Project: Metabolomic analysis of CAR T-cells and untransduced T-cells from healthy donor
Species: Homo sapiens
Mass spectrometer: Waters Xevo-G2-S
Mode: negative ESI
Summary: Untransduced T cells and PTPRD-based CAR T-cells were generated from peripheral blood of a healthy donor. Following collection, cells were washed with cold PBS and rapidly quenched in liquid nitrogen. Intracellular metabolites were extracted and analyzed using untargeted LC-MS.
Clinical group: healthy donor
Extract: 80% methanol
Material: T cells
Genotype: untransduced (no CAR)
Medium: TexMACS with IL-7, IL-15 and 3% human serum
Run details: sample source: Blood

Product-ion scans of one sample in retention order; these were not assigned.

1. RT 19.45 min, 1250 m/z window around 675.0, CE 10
Top (>70%): 530.0 | High (30-70%): 99.9 134.1 183.0 280.9 297.2 369.0 | Mid (10-30%): 116.9 139.0 169.0 175.0 184.0 311.2 519.2

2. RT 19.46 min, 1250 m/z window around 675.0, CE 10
Top (>70%): 530.0 | High (30-70%): 99.9 134.1 183.0 280.9 | Mid (10-30%): 116.9 139.0 169.0 175.0 184.0 297.2 311.2 369.0 512.0

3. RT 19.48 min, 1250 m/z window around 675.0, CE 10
Top (>70%): 530.0 | High (30-70%): 99.9 134.1 280.9 | Mid (10-30%): 116.9 139.0 169.0 175.0 183.0 184.0 297.2 369.0 531.0 551.9

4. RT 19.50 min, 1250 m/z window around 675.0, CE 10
Top (>70%): 530.0 | High (30-70%): 99.9 134.1 280.9 | Mid (10-30%): 116.9 139.0 169.0 175.0 183.0 184.0 297.2 369.0 394.9 531.0

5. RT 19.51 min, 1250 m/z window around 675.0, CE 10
Top (>70%): 530.0 | High (30-70%): 99.9 134.1 280.9 | Mid (10-30%): 116.9 118.9 139.0 147.0 169.0 175.0 183.0 297.2 369.0 506.9

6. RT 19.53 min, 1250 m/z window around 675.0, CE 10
Top (>70%): 99.9 530.0 | High (30-70%): 134.1 280.9 506.9 | Mid (10-30%): 116.9 118.9 139.0 148.9 175.0 183.0 297.2 369.0 394.9

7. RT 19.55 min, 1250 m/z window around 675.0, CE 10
Top (>70%): 99.9 530.0 | High (30-70%): 116.9 134.1 280.9 506.9 | Mid (10-30%): 100.9 147.0 147.9 148.9 175.0 292.8 369.0 394.9

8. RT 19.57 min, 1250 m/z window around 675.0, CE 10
Top (>70%): 99.9 530.0 | High (30-70%): 116.9 134.1 280.9 506.9 | Mid (10-30%): 100.9 132.9 147.9 148.9 150.9 159.9 175.0 292.8

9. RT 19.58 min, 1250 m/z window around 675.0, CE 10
Top (>70%): 99.9 | High (30-70%): 134.1 280.9 506.9 530.0 | Mid (10-30%): 100.9 116.9 132.9 147.0 147.9 148.9 150.9 159.9 292.8

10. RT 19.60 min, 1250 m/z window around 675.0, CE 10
Top (>70%): 99.9 | High (30-70%): 134.1 530.0 | Mid (10-30%): 100.9 116.9 147.0 147.9 148.9 150.9 159.9 280.9 292.8 506.9 558.9

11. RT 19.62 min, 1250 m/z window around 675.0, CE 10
Top (>70%): 99.9 | High (30-70%): 530.0 | Mid (10-30%): 100.9 116.9 134.1 147.0 147.9 148.9 159.9 166.9 280.9 292.8 506.9 558.9

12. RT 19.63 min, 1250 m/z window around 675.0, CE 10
Top (>70%): 99.9 | Mid (10-30%): 100.9 116.9 134.1 147.0 147.9 148.9 159.9 166.9 280.9 292.8 506.9 530.0 558.9

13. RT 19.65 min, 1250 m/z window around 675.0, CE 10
Top (>70%): 99.9 | Mid (10-30%): 100.9 116.9 134.1 147.0 147.9 148.9 159.9 166.9 280.9 292.8 506.9 530.0 558.9

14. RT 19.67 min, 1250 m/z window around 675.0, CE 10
Top (>70%): 99.9 | Mid (10-30%): 100.9 116.9 134.1 147.0 147.9 148.9 159.9 166.9 199.9 280.9 292.8 530.0 558.9

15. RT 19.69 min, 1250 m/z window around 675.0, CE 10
Top (>70%): 99.9 | Mid (10-30%): 100.9 115.9 116.9 134.9 147.0 147.9 159.9 166.9 199.9 292.8 530.0 558.9 | Low (<10%): 134.1

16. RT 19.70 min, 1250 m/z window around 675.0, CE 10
Top (>70%): 99.9 | Mid (10-30%): 100.9 116.9 134.9 147.9 159.9 166.9 199.9 292.8 558.9 | Low (<10%): 115.9 134.1 147.0 530.0

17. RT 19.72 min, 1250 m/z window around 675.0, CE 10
Top (>70%): 99.9 | Mid (10-30%): 100.9 115.9 116.9 147.0 147.9 159.9 166.9 199.9 292.8 558.9 | Low (<10%): 134.1 134.9 148.9

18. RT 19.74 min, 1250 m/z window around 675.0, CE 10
Top (>70%): 99.9 | High (30-70%): 116.9 | Mid (10-30%): 100.9 115.9 147.0 147.9 159.9 199.9 292.8 558.9 | Low (<10%): 134.1 148.9 247.8 530.0

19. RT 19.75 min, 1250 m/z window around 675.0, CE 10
Top (>70%): 99.9 | High (30-70%): 116.9 | Mid (10-30%): 100.9 115.9 134.1 147.0 147.9 148.9 159.9 199.9 292.8 558.9 | Low (<10%): 243.9 247.8

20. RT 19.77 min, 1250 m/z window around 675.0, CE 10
Top (>70%): 99.9 | High (30-70%): 116.9 | Mid (10-30%): 100.9 115.9 134.1 147.9 148.9 159.9 199.9 292.8 558.9 | Low (<10%): 147.0 207.9 243.9

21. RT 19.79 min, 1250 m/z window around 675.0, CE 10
Top (>70%): 99.9 | High (30-70%): 116.9 292.8 558.9 | Mid (10-30%): 100.9 115.9 134.1 147.9 148.9 159.9 199.9 207.9 225.9 243.9

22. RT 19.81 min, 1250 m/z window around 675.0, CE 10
Top (>70%): 99.9 | High (30-70%): 116.9 134.1 147.9 292.8 558.9 | Mid (10-30%): 100.9 132.9 148.9 150.9 159.9 207.9 225.9 243.9

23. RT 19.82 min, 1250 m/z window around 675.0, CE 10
Top (>70%): 99.9 292.8 558.9 | High (30-70%): 116.9 134.1 147.9 148.9 207.9 225.9 243.9 | Mid (10-30%): 132.9 149.9 150.9 309.8

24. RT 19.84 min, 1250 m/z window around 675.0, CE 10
Top (>70%): 99.9 134.1 292.8 558.9 | High (30-70%): 116.9 147.9 148.9 150.9 207.9 225.9 243.9 | Mid (10-30%): 132.9 175.0 309.8

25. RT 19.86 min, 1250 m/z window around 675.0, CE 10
Top (>70%): 99.9 134.1 292.8 558.9 | High (30-70%): 116.9 147.9 148.9 150.9 207.9 225.9 243.9 | Mid (10-30%): 132.9 175.0 309.8

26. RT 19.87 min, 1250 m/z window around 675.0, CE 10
Top (>70%): 99.9 134.1 292.8 558.9 | High (30-70%): 147.9 148.9 150.9 207.9 225.9 243.9 | Mid (10-30%): 116.9 132.9 149.9 309.8

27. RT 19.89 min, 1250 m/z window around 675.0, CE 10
Top (>70%): 99.9 134.1 292.8 558.9 | High (30-70%): 147.9 148.9 207.9 225.9 243.9 | Mid (10-30%): 79.0 116.9 150.9 175.0 309.8

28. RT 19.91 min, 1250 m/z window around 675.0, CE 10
Top (>70%): 134.1 292.8 558.9 | High (30-70%): 99.9 147.9 148.9 150.9 207.9 225.9 243.9 | Mid (10-30%): 116.9 149.9 175.0 309.8

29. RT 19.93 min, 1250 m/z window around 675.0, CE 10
Top (>70%): 134.1 243.9 292.8 558.9 | High (30-70%): 99.9 147.9 148.9 207.9 225.9 | Mid (10-30%): 79.0 116.9 149.9 150.9 309.8

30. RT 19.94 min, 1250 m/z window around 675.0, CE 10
Top (>70%): 134.1 243.9 292.8 558.9 | High (30-70%): 99.9 147.9 148.9 207.9 225.9 | Mid (10-30%): 79.0 139.0 149.9 175.0 309.8
